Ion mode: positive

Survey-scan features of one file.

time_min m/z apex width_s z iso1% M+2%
16.74 696.600 4.2e1 5 - - -
16.74 553.517 3.3e1 4 - - -
16.74 559.446 2.7e1 8 - - -
16.74 517.405 1.6e1 6 - - -
16.74 362.914 1.6e1 3 - - -
16.74 470.441 1.3e1 4 - - -
16.75 534.460 3.6e1 6 - - -
16.75 102.132 2.9e1 35 - - -
16.75 717.629 2.4e1 5 - - -
16.75 304.966 2.3e1 4 - - -
16.76 508.444 2.8e1 11 - - -
16.76 619.384 1.6e1 6 - - -
16.76 851.650 1.5e1 5 - - -
16.77 658.564 5.0e1 7 - - -
16.77 574.481 3.8e1 10 - - -
16.77 720.662 3.0e1 3 - - -
16.77 533.433 2.5e1 5 - - -
16.77 494.429 2.1e1 7 - - -
16.78 664.606 6.2e1 9 - - -
16.78 607.548 5.1e1 5 - - -
16.78 601.494 4.0e1 5 - - -
16.78 728.615 3.3e1 6 - - -
16.78 338.323 2.2e1 9 - - -
16.78 509.441 2.0e1 4 - - -
16.79 537.127 5.7e1 5 - - -
16.79 661.588 3.9e1 4 - - -
16.79 615.516 3.8e1 4 - - -
16.79 577.490 3.8e1 6 - - -
16.79 659.577 3.6e1 5 - - -
16.79 129.993 3.5e1 19 - - -
16.79 572.465 2.5e1 3 - - -
16.79 616.534 5.4e1 12 - - -
16.79 631.531 3.6e1 5 - - -
16.79 547.466 1.9e1 3 - - -
16.79 514.484 1.7e1 4 - - -
16.79 635.421 1.2e1 4 - - -
16.80 587.473 3.4e1 4 - - -
16.80 726.632 2.3e1 8 - - -
16.80 514.501 1.4e1 5 - - -
16.81 648.587 6.1e1 7 - - -
16.81 541.090 5.9e1 5 - - -
16.81 552.512 5.3e1 4 - - -
16.81 617.525 4.7e1 24 - - -
16.81 526.499 4.6e1 10 - - -
16.81 441.285 3.6e1 5 - - -
16.81 684.577 3.5e1 3 - - -
16.81 584.563 2.8e1 6 - - -
16.81 683.568 2.7e1 5 - - -
16.82 630.544 5.9e1 12 - - -
16.82 582.555 5.9e1 4 - - -
16.82 645.562 4.7e1 7 - - -
16.82 593.528 4.6e1 4 - - -
16.82 603.522 4.1e1 4 - - -
16.82 601.506 3.8e1 6 - - -
16.82 825.610 2.1e1 5 - - -
16.82 821.459 1.7e1 4 - - -
16.82 419.296 1.7e1 6 - - -
16.83 674.602 5.8e1 7 - - -
16.83 562.499 5.0e1 7 - - -
16.83 414.253 4.7e1 4 - - -
16.83 524.482 4.3e1 7 - - -
16.83 627.504 2.9e1 8 - - -
16.83 103.962 2.4e1 6 - - -
16.83 697.592 2.2e1 4 - - -
16.83 851.633 1.7e1 4 - - -
16.83 497.451 1.6e1 3 - - -
16.84 670.579 3.9e1 4 - - -
16.84 750.636 2.4e1 4 - - -
16.84 662.593 6.4e1 6 - - -
16.84 649.591 5.7e1 8 - - -
16.84 675.593 4.9e1 4 - - -
16.84 427.258 4.2e1 4 - - -
16.84 602.506 3.9e1 4 - - -
16.84 685.586 2.8e1 8 - - -
16.85 568.540 5.8e1 5 - - -
16.85 273.159 4.9e1 4 - - -
16.85 637.579 4.8e1 6 - - -
16.85 640.576 4.7e1 6 - - -
16.85 600.502 4.6e1 9 - - -
16.85 441.266 3.5e1 4 - - -
16.85 484.455 2.5e1 9 - - -
16.85 496.452 2.4e1 7 - - -
16.85 555.525 2.0e1 6 - - -
16.85 331.191 1.3e1 5 - - -
16.86 647.575 5.3e1 7 - - -
16.86 677.595 4.4e1 5 - - -
16.86 565.511 4.2e1 22 - - -
16.86 577.509 3.7e1 7 - - -
16.86 535.455 3.3e1 7 - - -
16.86 742.648 2.5e1 7 - - -
16.87 632.549 7.2e1 4 - - -
16.87 614.516 4.2e1 7 - - -
16.87 659.559 3.9e1 9 - - -
16.87 533.448 2.5e1 4 - - -
16.87 495.426 1.6e1 6 - - -
16.88 609.561 6.0e1 8 - - -
16.88 692.633 5.7e1 5 - - -
16.88 621.565 5.7e1 7 - - -
16.88 656.561 4.9e1 6 - - -
16.88 629.532 4.7e1 5 - - -
16.88 591.524 4.6e1 10 - - -
16.88 563.492 4.4e1 10 - - -
16.88 512.477 4.3e1 23 - - -
16.88 551.493 3.7e1 13 - - -
16.88 534.460 3.6e1 8 - - -
16.88 537.480 3.5e1 4 - - -
16.88 570.544 2.9e1 4 - - -
16.88 494.440 2.3e1 10 - - -
16.89 644.552 5.4e1 9 - - -
16.89 567.515 4.6e1 4 - - -
16.89 546.459 3.2e1 7 - - -
16.89 572.473 2.8e1 6 - - -
16.89 527.482 2.5e1 2 - - -
16.89 405.280 2.0e1 8 - - -
16.89 197.971 1.7e1 8 - - -
16.89 828.630 1.2e1 3 - - -
16.89 485.327 1.1e1 2 - - -
16.90 226.948 5.4e1 3 - - -
16.90 633.557 4.8e1 6 - - -
16.90 706.645 3.9e1 4 - - -
16.90 671.560 3.8e1 4 - - -
16.90 506.433 2.5e1 10 - - -
16.90 639.629 2.4e1 5 - - -
16.90 186.145 1.9e1 9 - - -
16.90 610.567 6.8e1 3 - - -
16.90 690.617 6.0e1 5 - - -
16.90 630.545 5.8e1 5 - - -
16.90 441.279 4.3e1 5 - - -
16.90 549.463 4.2e1 5 - - -
16.90 523.464 3.5e1 2 - - -
16.90 508.444 3.3e1 7 - - -
16.90 149.026 2.3e1 4 - - -
16.91 605.534 5.1e1 8 - - -
16.91 647.563 4.8e1 5 - - -
16.91 665.620 4.5e1 5 - - -
16.91 673.587 4.3e1 7 - - -
16.91 560.474 4.2e1 6 - - -
16.91 589.503 3.5e1 10 - - -
16.91 584.555 3.0e1 4 - - -
16.91 182.186 2.9e1 9 - - -
16.92 650.595 7.4e1 22 - - -
16.92 552.510 7.2e1 6 - - -
16.92 649.590 5.0e1 4 - - -
16.92 597.554 3.6e1 5 - - -
16.92 599.489 3.1e1 5 - - -
16.92 519.424 2.7e1 3 - - -
16.92 528.516 2.2e1 4 - - -
16.92 710.589 2.2e1 5 - - -
16.92 102.098 1.8e1 6 - - -
16.93 524.474 5.1e1 9 - - -
16.93 548.476 5.0e1 9 - - -
16.93 642.542 4.3e1 6 - - -
16.93 229.133 3.5e1 5 - - -
16.93 215.119 3.2e1 11 - - -
16.93 430.884 2.4e1 6 - - -
16.93 737.663 1.5e1 3 - - -
16.93 186.151 1.4e1 5 - - -
16.93 149.021 1.4e1 2 - - -
16.94 618.537 7.0e1 6 - - -
16.94 588.501 6.3e1 7 - - -
16.94 652.599 6.1e1 4 - - -
16.94 661.578 5.1e1 3 - - -
16.94 663.612 3.3e1 4 - - -
16.94 718.640 3.2e1 5 - - -
16.94 362.910 1.8e1 5 - - -
16.95 595.549 5.3e1 7 - - -
16.95 691.630 2.7e1 4 - - -
16.95 765.424 1.8e1 6 - - -
16.95 146.983 2.8e1 10 - - -
16.95 124.092 1.4e1 3 - - -
16.96 706.664 4.2e1 5 - - -
16.97 144.984 5.8e1 9 - - -
16.97 109.105 1.5e1 3 - - -
16.99 282.268 6.4e1 4 - - -
16.99 408.301 6.0e1 5 - - -
16.99 361.313 5.4e1 4 - - -
16.99 240.228 4.8e1 3 - - -
16.99 249.158 4.5e1 5 - - -
16.99 304.293 3.9e1 4 - - -
16.99 431.306 3.6e1 4 - - -
16.99 391.268 3.1e1 5 - - -
16.99 851.638 1.7e1 4 - - -
16.99 903.654 1.6e1 6 - - -
17.00 376.301 7.5e1 5 - - -
17.00 408.292 6.3e1 3 - - -
17.00 254.239 5.6e1 4 - - -
17.00 212.193 5.0e1 3 - - -
17.00 211.163 4.9e1 5 - - -
17.00 699.602 4.0e1 6 - - -
17.00 175.147 3.8e1 3 - - -
17.00 585.460 2.1e1 4 - - -
17.00 623.435 1.9e1 6 - - -
17.00 575.356 1.4e1 4 - - -
17.01 655.533 3.1e1 5 - - -
17.01 571.434 2.5e1 3 - - -
17.01 193.157 5.7e1 4 - - -
17.01 641.517 3.0e1 5 - - -
17.01 799.608 1.7e1 3 - - -
17.02 615.500 3.1e1 4 - - -
17.03 576.506 7.6e1 6 - - -
